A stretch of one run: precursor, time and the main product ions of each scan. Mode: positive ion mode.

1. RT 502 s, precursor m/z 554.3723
# mass/charge | relative abundance
554.3724 | 100

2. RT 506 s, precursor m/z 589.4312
# mass/charge | relative abundance
589.4312 | 100
587.5477 | 29
201.1130 | 4

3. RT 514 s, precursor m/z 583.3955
# mass/charge | relative abundance
583.3954 | 100

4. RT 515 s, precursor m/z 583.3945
# mass/charge | relative abundance
583.3943 | 100
580.3440 | 2
581.3514 | 1

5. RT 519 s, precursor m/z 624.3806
# mass/charge | relative abundance
622.0309 | 100
540.0073 | 11
477.9889 | 4
558.0184 | 4
624.3765 | 3
475.9948 | 3
393.9707 | 2
455.9886 | 2

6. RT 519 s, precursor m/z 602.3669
# mass/charge | relative abundance
602.3670 | 100
309.2817 | 4

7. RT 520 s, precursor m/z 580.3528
# mass/charge | relative abundance
580.3515 | 100
309.2800 | 3

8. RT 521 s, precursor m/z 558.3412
# mass/charge | relative abundance
558.3380 | 100
309.2781 | 4

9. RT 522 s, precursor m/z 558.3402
# mass/charge | relative abundance
558.3411 | 100
309.2783 | 3

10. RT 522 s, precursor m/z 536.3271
# mass/charge | relative abundance
536.3246 | 100
309.2819 | 3

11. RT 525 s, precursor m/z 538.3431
# mass/charge | relative abundance
538.3418 | 100
309.2798 | 6
311.2946 | 4
536.8234 | 3

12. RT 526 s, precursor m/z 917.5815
# mass/charge | relative abundance
917.5840 | 100
184.0805 | 3

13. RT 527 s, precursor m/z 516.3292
# mass/charge | relative abundance
516.3290 | 100
309.2819 | 4

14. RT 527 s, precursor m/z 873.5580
# mass/charge | relative abundance
873.5553 | 100
184.0734 | 20

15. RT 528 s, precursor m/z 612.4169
# mass/charge | relative abundance
612.4153 | 100
135.0011 | 2
200.9545 | 2

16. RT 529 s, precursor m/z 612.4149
# mass/charge | relative abundance
612.4157 | 100
612.3424 | 1

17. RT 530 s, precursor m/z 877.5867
# mass/charge | relative abundance
877.5882 | 100
184.0715 | 9

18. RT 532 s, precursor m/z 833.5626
# mass/charge | relative abundance
833.5611 | 100
184.0741 | 47
185.0757 | 4
124.9986 | 2
830.5255 | 2
186.0809 | 2
830.5708 | 2
86.0976 | 1

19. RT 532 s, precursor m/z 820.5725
# mass/charge | relative abundance
184.0739 | 100
820.5703 | 18
185.0779 | 5
758.5192 | 2
550.3182 | 2

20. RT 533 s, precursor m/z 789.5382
# mass/charge | relative abundance
184.0737 | 100
789.5375 | 69
605.5536 | 9
185.0788 | 6
786.6046 | 4
606.5489 | 3
733.5183 | 3
146.9816 | 2

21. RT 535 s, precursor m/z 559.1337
# mass/charge | relative abundance
559.1334 | 100
559.4128 | 3
559.0598 | 3

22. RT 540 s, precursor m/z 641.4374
# mass/charge | relative abundance
641.4354 | 100
184.0734 | 4

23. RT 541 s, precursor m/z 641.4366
# mass/charge | relative abundance
641.4362 | 100

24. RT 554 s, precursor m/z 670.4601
# mass/charge | relative abundance
670.4583 | 100
184.0748 | 3

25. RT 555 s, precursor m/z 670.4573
# mass/charge | relative abundance
670.4600 | 100
184.0753 | 2

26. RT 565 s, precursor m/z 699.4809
# mass/charge | relative abundance
699.4797 | 100
184.0730 | 3

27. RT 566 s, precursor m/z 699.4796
# mass/charge | relative abundance
699.4791 | 100

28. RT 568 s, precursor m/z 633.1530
# mass/charge | relative abundance
633.1541 | 100
329.2441 | 3
357.0740 | 3

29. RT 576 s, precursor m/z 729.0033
# mass/charge | relative abundance
729.0026 | 100
184.0741 | 28
339.2893 | 14
340.2968 | 7
307.2975 | 4

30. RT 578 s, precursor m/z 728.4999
# mass/charge | relative abundance
728.5012 | 100
184.0722 | 10
339.2904 | 9
340.2898 | 2
392.2982 | 2

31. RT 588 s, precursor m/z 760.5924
# mass/charge | relative abundance
184.0740 | 100
757.5214 | 68
758.0213 | 53
758.5208 | 31
759.0268 | 10
760.5865 | 5
707.4814 | 3
402.2371 | 2
185.0750 | 2
758.6021 | 2

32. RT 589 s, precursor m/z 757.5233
# mass/charge | relative abundance
184.0745 | 100
757.5201 | 78
185.0762 | 4
615.5042 | 3
186.0785 | 3
601.5234 | 2

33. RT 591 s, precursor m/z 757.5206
# mass/charge | relative abundance
757.5228 | 100
184.0738 | 84
185.0751 | 6
615.4981 | 4
754.5709 | 2
616.5029 | 2

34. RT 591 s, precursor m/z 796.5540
# mass/charge | relative abundance
184.0746 | 100
613.4849 | 18
737.4783 | 12
796.5526 | 9
738.4824 | 8
614.4854 | 7
611.4665 | 7
794.6027 | 6
185.0776 | 6
146.9839 | 6

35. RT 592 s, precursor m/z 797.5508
# mass/charge | relative abundance
184.0741 | 100
613.4872 | 18
737.4750 | 13
794.6050 | 7
614.4864 | 5
738.4779 | 5
735.4600 | 5
611.4738 | 4
739.4891 | 4
125.0015 | 4

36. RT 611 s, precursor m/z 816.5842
# mass/charge | relative abundance
184.0746 | 100
207.9986 | 8
758.5255 | 6
185.0782 | 6
86.0974 | 5
633.5150 | 5
757.5146 | 5
146.9828 | 4
284.8208 | 4
759.5371 | 4

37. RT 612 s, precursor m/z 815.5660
# mass/charge | relative abundance
184.0747 | 100
815.5616 | 79
207.9990 | 12
757.5147 | 9
146.9838 | 5
185.0762 | 3
813.5705 | 3

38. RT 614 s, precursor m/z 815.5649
# mass/charge | relative abundance
815.5634 | 100
184.0736 | 96
207.9994 | 9
185.0764 | 8
146.9807 | 6
633.5195 | 6
757.5106 | 5
812.5406 | 4
124.9997 | 4
758.5222 | 3

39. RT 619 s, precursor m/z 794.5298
# mass/charge | relative abundance
184.0746 | 100
611.4630 | 20
737.4771 | 15
613.4844 | 15
735.4541 | 14
146.9803 | 14
792.5943 | 12
226.9515 | 9
733.5148 | 9
185.0779 | 8

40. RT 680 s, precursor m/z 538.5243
# mass/charge | relative abundance
264.2707 | 100
282.2820 | 30
265.2725 | 20
236.2382 | 16
252.2722 | 8
200.9540 | 6
281.2974 | 6
283.2798 | 5

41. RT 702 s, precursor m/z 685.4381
# mass/charge | relative abundance
685.4384 | 100

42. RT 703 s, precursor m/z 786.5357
# mass/charge | relative abundance
124.0875 | 100
125.0842 | 20
123.0938 | 14
226.9528 | 8
607.3856 | 5
216.9253 | 4

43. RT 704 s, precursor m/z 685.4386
# mass/charge | relative abundance
685.4388 | 100

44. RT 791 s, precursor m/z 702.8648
# mass/charge | relative abundance
226.9530 | 100
158.9653 | 21
362.9286 | 18
90.9764 | 8
294.9385 | 8
296.8879 | 6
430.9111 | 5

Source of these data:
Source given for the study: food metagenome
Acquired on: maXis
Material: beef
Method: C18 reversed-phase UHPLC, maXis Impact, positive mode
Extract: ethanol
Project: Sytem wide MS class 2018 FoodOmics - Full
